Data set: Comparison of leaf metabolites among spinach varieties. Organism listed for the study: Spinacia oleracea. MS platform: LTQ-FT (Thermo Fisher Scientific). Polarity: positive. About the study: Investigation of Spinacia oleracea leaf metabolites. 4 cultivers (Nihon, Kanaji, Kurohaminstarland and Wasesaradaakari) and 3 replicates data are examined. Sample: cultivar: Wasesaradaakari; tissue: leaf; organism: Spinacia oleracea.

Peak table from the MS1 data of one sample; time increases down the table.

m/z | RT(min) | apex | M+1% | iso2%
347.076 | 36.21 | 5.7e3 | - | -
387.179 | 36.24 | 5.1e4 | - | -
280.248 | 36.24 | 2.6e4 | - | -
266.228 | 36.24 | 1.1e4 | - | -
762.210 | 36.28 | 4.4e4 | 34 | 75
224.185 | 36.28 | 8.6e3 | - | -
790.379 | 36.31 | 2.8e4 | - | -
995.452 | 36.31 | 2.1e4 | - | -
621.353 | 36.31 | 2.0e4 | - | -
756.583 | 36.31 | 6.3e3 | - | -
377.031 | 36.31 | 4.5e3 | - | -
418.222 | 36.34 | 2.7e4 | - | -
294.264 | 36.34 | 1.3e4 | - | -
432.238 | 36.37 | 1.3e4 | - | -
391.284 | 36.37 | 7.0e3 | - | -
933.631 | 36.37 | 5.9e3 | - | -
540.929 | 36.41 | 5.1e3 | - | -
783.572 | 36.44 | 1.6e4 | - | -
381.035 | 36.44 | 1.5e4 | - | -
714.551 | 36.44 | 1.1e4 | - | -
780.553 | 36.47 | 1.8e4 | - | -
188.019 | 36.47 | 1.2e4 | - | -
504.316 | 36.55 | 4.3e4 | - | -
394.316 | 36.55 | 2.2e4 | - | -
378.026 | 36.55 | 1.9e4 | - | -
607.263 | 36.55 | 1.9e4 | - | -
742.538 | 36.55 | 1.2e4 | - | -
294.112 | 36.58 | 3.5e4 | - | -
861.358 | 36.58 | 3.0e4 | 70 | -
506.175 | 36.58 | 1.5e4 | - | -
253.078 | 36.58 | 1.5e4 | - | -
253.100 | 36.58 | 9.7e3 | - | -
126.543 | 36.61 | 4.4e4 | - | -
126.544 | 36.61 | 4.3e4 | - | -
1232.352 | 36.61 | 3.9e4 | 266 | -
1495.687 | 36.61 | 2.3e4 | - | -
394.337 | 36.61 | 2.1e4 | - | -
505.156 | 36.63 | 3.9e4 | - | -
1123.676 | 36.63 | 3.6e4 | 72 | -
1234.021 | 36.66 | 3.7e4 | - | -
253.091 | 36.66 | 1.2e4 | - | -
376.034 | 36.69 | 3.9e4 | - | -
382.029 | 36.72 | 1.5e4 | - | -
188.019 | 36.75 | 8.3e3 | - | -
142.097 | 36.81 | 2.3e4 | - | -
541.281 | 36.84 | 2.6e4 | - | -
376.029 | 36.90 | 2.0e4 | - | -
249.206 | 36.90 | 1.8e4 | - | -
376.043 | 36.90 | 1.3e4 | - | -
188.019 | 36.90 | 9.9e3 | - | -
740.522 | 36.94 | 4.3e4 | - | -
810.899 | 36.94 | 1.5e4 | - | -
714.550 | 36.94 | 8.8e3 | - | -
379.038 | 37.00 | 3.1e4 | - | -
782.533 | 37.07 | 3.9e3 | - | -
726.358 | 37.10 | 8.5e3 | - | -
504.316 | 37.14 | 2.3e4 | - | -
824.406 | 37.14 | 1.8e4 | - | -
487.290 | 37.14 | 1.6e4 | - | -
843.452 | 37.14 | 8.5e3 | - | -
189.018 | 37.14 | 5.4e3 | - | -
838.551 | 37.17 | 6.1e3 | - | -
551.852 | 37.17 | 5.8e3 | - | -
253.078 | 37.17 | 3.2e3 | - | -
856.505 | 37.20 | 9.8e3 | - | -
540.934 | 37.20 | 6.5e3 | - | -
236.184 | 37.23 | 4.0e4 | - | -
807.380 | 37.23 | 1.6e4 | - | -
600.391 | 37.23 | 6.3e3 | - | -
235.165 | 37.26 | 6.3e3 | - | -
142.097 | 37.32 | 1.8e4 | - | -
811.402 | 37.32 | 1.1e4 | - | -
711.495 | 37.32 | 8.3e3 | - | -
553.260 | 37.35 | 8.2e3 | - | -
249.206 | 37.38 | 1.9e4 | - | -
266.234 | 37.38 | 4.6e3 | - | -
810.934 | 37.44 | 9.7e3 | - | -
254.089 | 37.47 | 9.6e3 | - | -
609.263 | 37.50 | 1.4e4 | - | -
394.322 | 37.50 | 1.3e4 | - | -
142.097 | 37.50 | 1.3e4 | - | -
397.754 | 37.50 | 7.2e3 | - | -
740.497 | 37.50 | 6.8e3 | - | -
378.268 | 37.50 | 5.0e3 | - | -
379.038 | 37.53 | 2.4e4 | - | -
253.086 | 37.57 | 4.8e4 | - | -
236.184 | 37.57 | 3.5e4 | - | -
224.185 | 37.57 | 1.2e4 | - | -
394.330 | 37.59 | 8.4e3 | - | -
143.118 | 37.59 | 6.4e3 | - | -
1495.681 | 37.62 | 1.3e4 | - | -
253.086 | 37.65 | 4.4e4 | - | -
142.097 | 37.65 | 1.8e4 | - | -
249.206 | 37.68 | 1.8e4 | - | -
540.620 | 37.71 | 6.7e3 | - | -
782.535 | 37.71 | 4.4e3 | - | -
235.182 | 37.74 | 1.6e4 | - | -
608.268 | 37.74 | 7.3e3 | - | -
236.184 | 37.77 | 3.5e4 | - | -
1103.700 | 37.77 | 1.0e4 | - | -
754.537 | 37.77 | 8.9e3 | - | -
612.207 | 37.80 | 1.4e4 | - | -
469.353 | 37.84 | 4.8e4 | - | -
379.038 | 37.84 | 2.9e4 | - | -
810.433 | 37.84 | 1.1e4 | - | -
377.041 | 37.87 | 4.4e4 | - | -
253.086 | 37.93 | 3.2e4 | - | -
1120.726 | 37.93 | 1.2e4 | - | -
188.020 | 37.93 | 7.4e3 | - | -
142.097 | 37.97 | 2.3e4 | - | -
249.206 | 37.97 | 1.5e4 | - | -
188.019 | 38.00 | 9.4e3 | - | -
843.454 | 38.03 | 1.2e4 | - | -
359.076 | 38.03 | 1.1e4 | - | -
1141.659 | 38.03 | 6.9e3 | - | -
378.269 | 38.03 | 5.8e3 | - | -
377.033 | 38.03 | 3.6e3 | - | -
741.525 | 38.06 | 2.0e4 | - | -
872.528 | 38.06 | 9.9e3 | - | -
224.185 | 38.06 | 9.3e3 | - | -
266.232 | 38.10 | 3.4e4 | - | -
483.271 | 38.13 | 1.0e4 | - | -
609.263 | 38.19 | 1.4e4 | - | -
809.395 | 38.19 | 1.1e4 | - | -
359.076 | 38.19 | 8.5e3 | - | -
1495.683 | 38.22 | 1.4e4 | - | -
361.091 | 38.22 | 8.8e3 | - | -
826.423 | 38.22 | 7.0e3 | - | -
740.491 | 38.22 | 4.8e3 | - | -
553.261 | 38.25 | 8.9e3 | - | -
599.409 | 38.28 | 3.3e4 | 35 | -
518.309 | 38.28 | 1.3e4 | - | -
810.899 | 38.28 | 1.1e4 | - | -
854.575 | 38.28 | 7.4e3 | - | -
378.046 | 38.28 | 4.2e3 | - | -
737.494 | 38.31 | 4.9e4 | 24 | -
236.184 | 38.31 | 3.7e4 | - | -
253.086 | 38.31 | 3.6e4 | - | -
249.206 | 38.31 | 1.8e4 | - | -
347.076 | 38.31 | 1.1e4 | - | -
189.018 | 38.31 | 5.1e3 | - | -
470.357 | 38.34 | 2.0e4 | - | -
757.573 | 38.36 | 9.4e3 | - | -
743.541 | 38.36 | 5.1e3 | - | -
377.041 | 38.39 | 4.5e4 | - | -
391.284 | 38.39 | 5.1e3 | - | -
541.615 | 38.46 | 7.2e3 | - | -
1242.540 | 38.49 | 6.7e3 | - | -
304.636 | 38.49 | 4.8e3 | - | -
812.419 | 38.52 | 8.9e3 | - | -
380.023 | 38.52 | 5.9e3 | - | -
609.263 | 38.55 | 1.2e4 | - | -
811.918 | 38.58 | 2.5e4 | - | -
266.232 | 38.62 | 3.6e4 | - | -
615.404 | 38.62 | 2.0e4 | 56 | -
838.552 | 38.62 | 8.7e3 | - | -
188.019 | 38.62 | 7.8e3 | - | -
758.530 | 38.62 | 7.0e3 | - | -
253.086 | 38.65 | 3.4e4 | - | -
810.432 | 38.65 | 7.4e3 | - | -
540.621 | 38.65 | 6.2e3 | - | -
756.495 | 38.65 | 5.2e3 | - | -
621.252 | 38.65 | 4.8e3 | - | -
235.182 | 38.71 | 1.4e4 | - | -
818.410 | 38.71 | 7.5e3 | - | -
855.501 | 38.74 | 1.7e4 | - | -
394.307 | 38.74 | 9.5e3 | - | -
623.276 | 38.74 | 8.1e3 | - | -
756.537 | 38.78 | 2.0e4 | - | -
810.934 | 38.78 | 9.2e3 | - | -
1103.700 | 38.78 | 6.6e3 | - | -
397.754 | 38.78 | 6.1e3 | - | -
142.097 | 38.81 | 2.0e4 | - | -
415.197 | 38.81 | 7.8e3 | - | -
736.506 | 38.81 | 6.0e3 | - | -
768.553 | 38.84 | 8.6e3 | - | -
236.179 | 38.84 | 4.8e3 | - | -
143.118 | 38.84 | 4.6e3 | - | -
235.168 | 38.84 | 4.2e3 | - | -
898.499 | 38.90 | 1.3e4 | - | -
736.462 | 38.90 | 7.9e3 | 68 | -
1242.535 | 38.90 | 7.5e3 | - | -
249.206 | 38.93 | 1.2e4 | - | -
347.076 | 38.93 | 1.0e4 | - | -
189.018 | 38.93 | 6.2e3 | - | -
224.185 | 38.93 | 5.5e3 | - | -
361.091 | 38.97 | 7.9e3 | - | -
236.184 | 39.00 | 3.3e4 | - | -
743.541 | 39.00 | 6.9e3 | - | -
1230.548 | 39.00 | 6.3e3 | - | -
266.232 | 39.03 | 2.8e4 | - | -
1241.533 | 39.03 | 9.5e3 | - | -
359.076 | 39.06 | 8.7e3 | - | -
540.600 | 39.06 | 6.9e3 | - | -
758.527 | 39.06 | 4.8e3 | - | -
377.041 | 39.09 | 4.8e4 | - | -
609.264 | 39.09 | 1.5e4 | - | -
249.206 | 39.09 | 1.5e4 | - | -
693.448 | 39.09 | 1.1e4 | - | -
551.351 | 39.09 | 9.0e3 | - | -
